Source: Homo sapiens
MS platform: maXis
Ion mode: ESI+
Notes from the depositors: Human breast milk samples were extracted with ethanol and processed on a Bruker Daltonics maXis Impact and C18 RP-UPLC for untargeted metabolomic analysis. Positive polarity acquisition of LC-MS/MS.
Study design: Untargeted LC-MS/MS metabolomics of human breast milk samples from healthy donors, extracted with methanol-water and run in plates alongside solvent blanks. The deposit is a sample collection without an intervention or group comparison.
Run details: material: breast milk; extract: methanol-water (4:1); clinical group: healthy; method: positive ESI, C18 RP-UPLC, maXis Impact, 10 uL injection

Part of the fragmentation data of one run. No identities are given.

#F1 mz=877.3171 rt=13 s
mz, Int.
533.659, 3
533.154, 11
366.135, 3
365.103, 4
363.097, 9
362.096, 100
353.091, 4

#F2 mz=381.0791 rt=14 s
mz, Int.
381.080, 100
354.153, 2
347.073, 2

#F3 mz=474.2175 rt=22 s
mz, Int.
163.061, 5
145.048, 13
133.108, 6
133.061, 4
132.102, 100
132.075, 6
127.036, 7
86.097, 34
85.031, 4

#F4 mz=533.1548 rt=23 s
mz, Int.
381.072, 6
363.101, 5
363.061, 4
362.096, 100
353.093, 40
344.086, 13
332.085, 8
321.050, 12
281.070, 18
279.038, 12
272.066, 38
263.060, 20
261.026, 7
242.057, 4
200.044, 20
191.038, 36
182.033, 23
152.023, 3

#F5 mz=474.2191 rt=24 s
mz, Int.
365.112, 6
280.092, 3
279.043, 5
183.083, 3
163.060, 10
146.054, 6
145.050, 12
135.048, 4
133.103, 10
133.064, 4
132.103, 100
132.075, 7
127.042, 6
91.040, 8
88.040, 4
86.098, 16
86.063, 5

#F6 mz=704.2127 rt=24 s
mz, Int.
366.108, 5
365.105, 100
362.097, 25
353.090, 4
325.112, 5
163.060, 11
145.049, 4

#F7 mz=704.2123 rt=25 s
mz, Int.
366.110, 6
365.105, 100
362.096, 26
353.091, 5
325.113, 5
163.060, 12
145.050, 4

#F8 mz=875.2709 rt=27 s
mz, Int.
533.656, 5
533.153, 11
363.099, 10
362.097, 100
353.090, 5

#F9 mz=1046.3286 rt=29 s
mz, Int.
534.157, 7
533.657, 13
533.154, 42
365.104, 13
364.095, 4
363.098, 7
362.096, 100
360.147, 3
343.123, 5
325.114, 5
163.060, 4

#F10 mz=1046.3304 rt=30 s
mz, Int.
534.154, 8
533.656, 17
533.155, 49
365.105, 16
363.100, 7
362.096, 100
343.125, 6
325.114, 4
163.059, 5

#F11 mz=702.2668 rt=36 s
mz, Int.
365.103, 23
363.098, 11
362.097, 100
353.090, 16
343.125, 5
326.117, 3
325.112, 20
281.070, 8
272.065, 11
191.040, 5
163.060, 39
145.049, 13
127.039, 6
85.028, 3

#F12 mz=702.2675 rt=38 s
mz, Int.
365.106, 20
363.099, 5
362.097, 100
357.214, 4
353.096, 13
343.119, 3
325.111, 10
321.048, 4
281.071, 4
272.063, 9
163.059, 28
145.049, 8

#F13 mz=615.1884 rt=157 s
mz, Int.
547.077, 7
532.867, 6
494.022, 6
471.209, 6
454.389, 6
452.921, 8
445.336, 7
344.057, 6
338.111, 14
337.104, 100
335.045, 9
323.056, 6
307.090, 7
301.068, 19
279.089, 14
277.000, 7
258.982, 7
219.015, 6

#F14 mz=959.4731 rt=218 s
mz, Int.
887.928, 3
887.680, 4
830.407, 3
788.125, 4
787.864, 3
783.093, 3
401.238, 3
386.247, 4
385.246, 3
288.183, 3
287.180, 14
286.176, 100
270.139, 4
212.143, 4
211.143, 22
187.144, 4
183.148, 20
171.115, 4

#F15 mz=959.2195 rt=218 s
mz, Int.
887.909, 5
859.397, 3
858.903, 4
858.657, 9
858.396, 9
788.117, 4
787.852, 4
751.006, 3
385.241, 5
287.179, 16
286.175, 100
211.145, 28
197.129, 5
189.127, 7
184.151, 4
183.151, 18
143.116, 4

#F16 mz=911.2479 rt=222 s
mz, Int.
899.072, 6
870.721, 7
830.814, 6
804.574, 6
774.170, 6
758.697, 5
484.745, 6
430.753, 6
287.177, 22
286.177, 100
261.160, 21
240.135, 9
234.166, 12
233.166, 28
211.146, 21
189.125, 18
183.155, 27
120.081, 21

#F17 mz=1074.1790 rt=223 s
mz, Int.
1070.589, 6
1062.670, 7
979.484, 8
979.163, 12
978.786, 15
959.690, 6
940.461, 6
896.058, 6
840.372, 6
708.755, 10
664.992, 6
434.186, 7
385.238, 15
365.122, 7
287.184, 13
286.178, 100
189.123, 11
183.150, 10

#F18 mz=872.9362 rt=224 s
mz, Int.
841.448, 11
830.368, 9
664.855, 9
385.249, 11
373.185, 9
313.186, 9
287.177, 13
286.177, 100
284.240, 9
244.097, 17
211.140, 23
189.121, 8
185.133, 20
184.163, 11
183.151, 37
157.133, 54
107.966, 8
86.099, 12

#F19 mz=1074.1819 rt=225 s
mz, Int.
1068.814, 7
979.474, 7
946.802, 6
940.094, 6
886.741, 9
846.370, 6
842.921, 6
590.256, 6
365.110, 7
315.136, 12
302.165, 7
288.183, 6
287.181, 22
286.177, 100
211.143, 25
183.151, 26
171.073, 6
86.099, 6

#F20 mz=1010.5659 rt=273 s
mz, Int.
862.474, 49
729.396, 43
622.391, 47
572.830, 48
572.332, 37
509.308, 58
448.230, 41
426.235, 38
396.225, 82
325.186, 100
298.175, 43
280.167, 67
230.116, 39
211.143, 36
205.117, 66
197.130, 72
169.132, 65
136.076, 41

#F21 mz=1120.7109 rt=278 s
mz, Int.
1037.547, 33
776.469, 28
683.376, 26
578.302, 33
566.329, 29
480.318, 30
473.239, 43
453.245, 38
410.239, 55
367.234, 29
340.161, 36
318.146, 37
268.166, 56
245.129, 26
226.119, 100
217.132, 30
211.144, 58
183.149, 39

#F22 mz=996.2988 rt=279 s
mz, Int.
578.296, 30
480.323, 23
473.239, 25
453.248, 29
411.235, 20
410.239, 34
367.238, 23
344.195, 22
340.160, 22
268.165, 26
226.119, 100
217.134, 20
211.144, 40
198.124, 31
183.148, 26
169.097, 20
136.074, 22
120.079, 26

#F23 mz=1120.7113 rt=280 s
mz, Int.
1038.051, 30
1037.542, 24
925.488, 25
776.468, 28
566.329, 36
480.317, 26
473.239, 32
465.215, 25
453.247, 34
410.241, 62
367.234, 42
340.165, 25
318.146, 38
268.165, 47
245.127, 29
226.119, 100
211.145, 39
183.149, 47

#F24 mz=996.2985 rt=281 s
mz, Int.
692.034, 28
677.391, 26
578.297, 30
566.334, 30
473.242, 32
465.218, 27
411.231, 25
410.245, 38
367.236, 35
340.165, 31
318.144, 28
268.165, 38
233.131, 29
227.104, 29
226.120, 100
211.144, 41
183.151, 43
169.131, 24

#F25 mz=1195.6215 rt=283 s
mz, Int.
1143.646, 31
1136.611, 37
1136.104, 68
1135.602, 50
1038.045, 29
578.302, 31
566.331, 45
473.242, 48
453.247, 43
410.241, 54
367.232, 46
340.164, 38
318.148, 35
282.181, 29
268.167, 53
226.120, 100
211.144, 74
183.149, 60

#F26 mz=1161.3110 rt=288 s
mz, Int.
889.546, 34
776.465, 37
718.385, 22
620.329, 22
619.826, 30
473.238, 50
453.246, 24
436.259, 30
410.237, 41
374.207, 22
340.162, 51
324.228, 30
315.203, 29
268.167, 21
226.120, 100
211.143, 45
183.152, 46
136.077, 24

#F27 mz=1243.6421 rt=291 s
mz, Int.
1167.611, 67
889.547, 54
682.367, 52
584.809, 49
584.302, 62
578.300, 48
566.328, 67
473.238, 47
465.215, 60
453.246, 50
437.222, 61
410.241, 67
340.162, 53
318.148, 90
268.165, 64
226.119, 100
211.144, 63
183.149, 57

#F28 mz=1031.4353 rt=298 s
mz, Int.
688.381, 25
687.380, 62
626.387, 23
624.365, 16
511.285, 17
507.225, 23
469.280, 28
436.258, 23
339.203, 16
327.164, 21
323.169, 23
260.106, 26
244.165, 37
227.127, 32
226.156, 21
226.119, 100
211.143, 30
129.102, 19

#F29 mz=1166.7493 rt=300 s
mz, Int.
1143.646, 34
1059.621, 28
1016.072, 22
697.367, 25
640.880, 32
640.379, 40
624.371, 39
598.302, 29
511.287, 29
470.245, 26
453.248, 24
436.253, 63
354.177, 21
323.171, 35
226.152, 21
226.119, 100
211.143, 50
183.149, 60

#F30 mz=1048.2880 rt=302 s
mz, Int.
697.364, 16
624.370, 30
598.299, 17
511.285, 24
453.249, 14
436.254, 32
408.259, 15
354.179, 33
327.167, 21
323.171, 24
309.157, 13
298.175, 19
280.166, 17
226.119, 100
212.142, 14
211.143, 58
198.126, 29
183.148, 54

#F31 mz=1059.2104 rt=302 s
mz, Int.
862.477, 17
511.286, 15
470.256, 17
452.288, 19
436.256, 33
354.174, 14
323.171, 32
268.166, 19
245.130, 20
228.129, 14
226.154, 16
226.118, 100
211.144, 68
198.123, 16
183.149, 37
129.101, 16
115.085, 19
110.072, 16

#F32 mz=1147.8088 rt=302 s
mz, Int.
1143.638, 17
1059.614, 16
624.372, 21
598.302, 14
572.319, 17
473.235, 14
453.246, 21
436.255, 15
327.165, 14
268.168, 20
233.132, 16
226.120, 100
217.133, 17
211.143, 55
200.137, 14
198.122, 29
183.150, 38
129.102, 16

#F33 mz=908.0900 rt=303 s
mz, Int.
453.243, 23
354.179, 18
340.165, 15
339.205, 21
323.171, 19
318.143, 15
268.163, 15
245.127, 18
240.134, 14
227.117, 13
226.155, 14
226.119, 100
217.132, 19
211.146, 37
198.126, 20
183.150, 50
115.085, 14
110.070, 14

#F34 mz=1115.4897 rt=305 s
mz, Int.
889.519, 20
697.368, 18
566.334, 17
511.283, 26
470.240, 17
436.253, 22
410.238, 18
367.242, 21
347.220, 17
339.204, 18
324.226, 17
323.176, 36
252.112, 16
245.128, 26
226.118, 100
211.143, 32
198.122, 20
183.147, 59

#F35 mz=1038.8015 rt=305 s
mz, Int.
890.536, 17
729.398, 17
566.335, 17
453.245, 25
436.250, 18
410.238, 18
354.181, 16
340.182, 17
323.167, 34
268.165, 21
233.129, 16
226.151, 19
226.119, 100
211.143, 52
198.124, 15
183.149, 39
169.133, 18
169.096, 18

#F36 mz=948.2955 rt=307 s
mz, Int.
677.391, 17
473.237, 16
453.244, 16
436.259, 21
410.238, 18
367.231, 23
354.180, 30
340.166, 20
268.163, 19
233.130, 20
226.120, 100
211.144, 58
198.123, 36
183.149, 49
169.134, 22
136.075, 24
120.080, 15
115.085, 16

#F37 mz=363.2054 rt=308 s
mz, Int.
255.109, 7
238.103, 5
237.100, 100
219.091, 24
201.079, 11
183.068, 10

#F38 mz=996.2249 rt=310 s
mz, Int.
697.366, 16
624.369, 31
598.300, 20
511.288, 25
507.223, 15
436.256, 18
399.222, 36
381.214, 31
371.226, 20
354.180, 39
323.169, 30
286.140, 39
268.129, 49
226.119, 100
211.144, 44
198.124, 17
197.130, 16
183.149, 42

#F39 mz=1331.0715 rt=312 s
mz, Int.
1143.648, 38
1060.596, 25
624.374, 31
599.304, 26
598.299, 31
511.287, 59
507.220, 36
436.256, 68
399.221, 60
381.214, 74
371.230, 59
323.171, 40
286.137, 74
268.130, 60
226.119, 100
211.143, 62
198.122, 24
183.148, 35

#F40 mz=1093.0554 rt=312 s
mz, Int.
624.373, 16
511.286, 18
507.223, 17
470.240, 16
436.252, 17
399.225, 26
381.212, 37
354.180, 28
327.167, 19
323.170, 26
298.177, 17
286.138, 47
268.128, 50
226.120, 100
211.145, 42
198.123, 17
185.094, 16
183.149, 46

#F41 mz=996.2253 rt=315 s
mz, Int.
697.368, 20
624.372, 29
511.285, 27
436.255, 27
399.227, 28
381.211, 32
371.229, 20
354.176, 30
327.169, 31
323.171, 41
286.139, 52
268.128, 34
226.152, 20
226.118, 100
211.145, 40
198.126, 21
183.150, 34
169.133, 22

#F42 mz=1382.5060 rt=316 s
mz, Int.
1365.730, 55
1364.723, 69
1363.731, 100
1284.690, 46
1167.598, 38
776.468, 47
712.404, 38
578.299, 72
566.333, 53
480.322, 35
473.241, 49
437.213, 34
410.241, 87
367.234, 58
268.165, 69
244.164, 48
226.120, 51
183.150, 40

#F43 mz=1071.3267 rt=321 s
mz, Int.
889.540, 22
661.368, 20
640.371, 34
598.298, 19
511.285, 28
470.242, 23
436.255, 43
408.265, 22
367.231, 23
354.176, 25
323.174, 30
242.150, 25
227.124, 24
226.154, 25
226.118, 100
211.144, 45
198.127, 30
183.148, 64

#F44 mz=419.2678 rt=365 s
mz, Int.
419.266, 3
283.143, 13
266.135, 12
265.132, 100
248.126, 4
247.121, 64
229.111, 19
211.100, 15

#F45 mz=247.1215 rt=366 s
mz, Int.
247.123, 100
231.085, 4
230.111, 5
229.112, 24
219.014, 3
212.105, 4
211.103, 10
206.938, 3
195.125, 4
189.069, 5
165.012, 3
149.008, 4
139.999, 5
133.011, 5
131.000, 3
128.989, 5
119.001, 5
115.006, 3

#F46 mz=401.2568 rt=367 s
mz, Int.
283.141, 9
266.136, 9
265.132, 100
249.154, 6
248.124, 4
247.122, 51
229.110, 16
211.101, 16

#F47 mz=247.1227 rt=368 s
mz, Int.
247.123, 100
231.090, 7
230.132, 8
230.111, 10
229.112, 45
229.071, 10
212.101, 10
211.103, 19
203.058, 8
175.084, 10
165.002, 8
161.015, 8
149.023, 7
125.997, 7
116.988, 8
110.979, 13
106.072, 7
100.988, 7

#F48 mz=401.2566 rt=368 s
mz, Int.
288.150, 3
283.142, 12
266.133, 5
265.132, 100
249.156, 5
248.127, 7
247.122, 50
229.111, 20
211.100, 10

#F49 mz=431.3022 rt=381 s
mz, Int.
353.175, 6
349.186, 44
332.186, 7
331.176, 25
294.706, 7
293.166, 25
276.158, 8
275.151, 52
257.143, 17
239.131, 14
223.048, 100
203.112, 42
185.034, 10
167.020, 28
149.010, 23
131.003, 26
112.027, 59
103.026, 7

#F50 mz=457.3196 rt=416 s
mz, Int.
311.174, 4
294.168, 6
293.164, 41
277.183, 6
276.157, 13
275.153, 100
258.149, 3
257.142, 23
239.132, 16

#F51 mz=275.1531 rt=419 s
mz, Int.
275.153, 100
259.176, 2
258.147, 7
257.142, 21
240.128, 2
239.170, 2
239.131, 20
238.090, 2
211.957, 1
198.982, 1
173.052, 2
159.028, 1
151.024, 2
132.995, 1
110.973, 1
106.986, 2
104.998, 1
84.960, 1

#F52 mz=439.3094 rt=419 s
mz, Int.
311.175, 6
294.166, 13
293.164, 60
276.157, 12
275.152, 100
258.147, 3
257.141, 25
240.139, 4
239.130, 22
201.186, 4

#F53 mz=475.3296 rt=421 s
mz, Int.
457.321, 3
311.190, 4
311.169, 4
294.171, 6
293.164, 39
277.149, 6
276.156, 19
275.152, 100
258.145, 6
257.143, 23
239.131, 15

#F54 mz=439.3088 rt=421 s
mz, Int.
437.190, 4
294.166, 5
293.164, 45
277.162, 3
276.156, 19
275.153, 100
257.144, 35
239.131, 12
232.066, 4
201.185, 9

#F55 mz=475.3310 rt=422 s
mz, Int.
457.319, 5
311.168, 4
294.170, 7
293.164, 46
277.155, 3
276.156, 15
275.152, 100
257.143, 22
239.132, 7

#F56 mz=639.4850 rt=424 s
mz, Int.
491.137, 7
475.327, 9
457.309, 13
387.927, 5
354.859, 5
349.164, 7
342.212, 9
341.202, 9
339.300, 8
294.167, 14
293.163, 48
277.198, 8
276.155, 10
275.153, 100
257.141, 23
239.134, 11
215.191, 5
198.973, 6

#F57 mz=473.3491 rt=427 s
mz, Int.
377.222, 34
360.215, 5
359.210, 38
322.723, 7
322.225, 20
321.194, 8
304.189, 10
303.185, 70
285.176, 12
267.166, 13
224.053, 6
223.049, 100
217.128, 46
167.024, 34
149.012, 20
131.002, 20
121.032, 8
112.028, 48

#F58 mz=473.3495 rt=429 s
mz, Int.
377.220, 34
359.215, 19
322.736, 6
322.225, 17
304.186, 13
303.184, 77
285.172, 19
275.153, 7
267.162, 16
224.053, 7
223.049, 100
217.128, 40
211.211, 8
167.024, 26
149.010, 18
131.001, 28
121.031, 7
112.028, 48

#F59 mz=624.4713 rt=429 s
mz, Int.
622.028, 100
558.015, 5
540.007, 15
477.988, 4
455.988, 3
393.969, 5
359.208, 3
326.238, 6
325.235, 55
322.727, 3
322.226, 9
303.181, 3
223.050, 5
217.128, 9
112.030, 5

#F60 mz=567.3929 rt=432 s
mz, Int.
567.394, 18
359.210, 6
341.203, 5
325.239, 3
322.198, 7
321.197, 15
304.189, 12
303.184, 100
302.177, 6
301.171, 40
286.169, 4
285.174, 22
283.158, 28
267.166, 9
265.150, 10
217.126, 5

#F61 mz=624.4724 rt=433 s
mz, Int.
622.031, 59
540.008, 8
359.210, 4
326.239, 4
325.235, 100
322.728, 7
322.227, 18
303.186, 5
223.048, 5
217.127, 12

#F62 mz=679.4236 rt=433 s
mz, Int.
587.415, 9
569.406, 21
551.397, 15
395.186, 8
377.223, 14
377.175, 8
376.253, 10
375.253, 42
360.216, 7
359.211, 39
357.239, 6
342.208, 7
341.199, 21
321.195, 23
304.188, 15
303.185, 100
285.174, 25
267.166, 13

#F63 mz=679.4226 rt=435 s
mz, Int.
570.414, 6
569.404, 16
551.396, 9
413.307, 5
413.200, 5
376.253, 8
375.247, 23
360.216, 6
359.214, 36
341.197, 7
340.207, 5
321.200, 12
304.185, 13
303.185, 100
301.170, 6
285.170, 14
267.173, 5
184.077, 5

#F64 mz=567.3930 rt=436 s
mz, Int.
567.394, 30
359.204, 9
341.208, 5
340.219, 5
321.196, 16
304.192, 9
303.185, 100
302.175, 9
301.171, 29
285.175, 19
284.158, 4
283.161, 21
267.159, 4
266.154, 4
265.150, 5
227.205, 5
197.990, 4
167.047, 5

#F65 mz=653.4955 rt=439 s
mz, Int.
650.461, 4
593.413, 4
385.242, 3
352.256, 22
351.251, 96
336.242, 5
335.238, 5
330.209, 5
329.196, 5
327.245, 4
326.242, 24
325.236, 100

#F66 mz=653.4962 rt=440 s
mz, Int.
531.080, 3
352.252, 16
351.376, 3
351.252, 52
333.174, 5
329.194, 3
326.236, 18
325.236, 100
315.159, 4
311.189, 4
199.087, 3

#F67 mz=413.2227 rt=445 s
mz, Int.
349.207, 7
330.213, 9
329.201, 86
317.196, 7
311.187, 100
303.180, 8
295.193, 6
294.199, 8
293.181, 35
285.978, 6
184.948, 8
177.014, 6
167.019, 6
159.073, 8
157.026, 6
149.013, 9
131.003, 6
123.006, 6

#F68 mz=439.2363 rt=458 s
mz, Int.
355.219, 41
343.188, 4
341.175, 9
340.313, 4
338.208, 22
337.205, 100
319.199, 22
303.199, 4
283.277, 4
241.092, 5
233.048, 4
220.051, 4
204.928, 5
154.997, 4
152.988, 5
137.061, 6
131.008, 4
123.891, 4

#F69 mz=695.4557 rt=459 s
mz, Int.
677.084, 4
415.159, 5
378.273, 9
377.267, 21
362.197, 5
361.206, 5
360.191, 6
359.185, 10
343.184, 10
342.182, 32
341.180, 100
339.277, 5
339.246, 6
338.207, 6
337.208, 12
335.191, 5
318.183, 5
249.057, 5

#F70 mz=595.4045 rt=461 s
mz, Int.
336.194, 16
335.190, 100
318.183, 14
317.180, 77
301.202, 3

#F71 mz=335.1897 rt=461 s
mz, Int.
335.191, 100
333.149, 18
331.134, 15
318.191, 16
317.179, 76
227.048, 15
225.040, 15
203.019, 15
185.011, 18
183.000, 8
178.977, 10
174.992, 15
172.991, 11
170.995, 9
167.034, 11
165.002, 8
156.977, 9
110.977, 13

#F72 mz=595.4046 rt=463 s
mz, Int.
337.188, 5
336.194, 17
335.190, 100
318.182, 14
317.179, 72
301.200, 3

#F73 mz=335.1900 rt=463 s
mz, Int.
335.188, 100
333.153, 8
318.183, 19
317.180, 75
281.095, 10
277.085, 9
197.009, 7
193.054, 7
189.005, 11
185.012, 13
183.027, 12
174.994, 13
170.994, 7
167.002, 10
162.999, 9
141.007, 7
140.984, 15
130.998, 7

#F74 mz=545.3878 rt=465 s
mz, Int.
336.196, 25
335.190, 100
318.184, 12
317.180, 67
301.198, 3
255.043, 3
149.147, 4
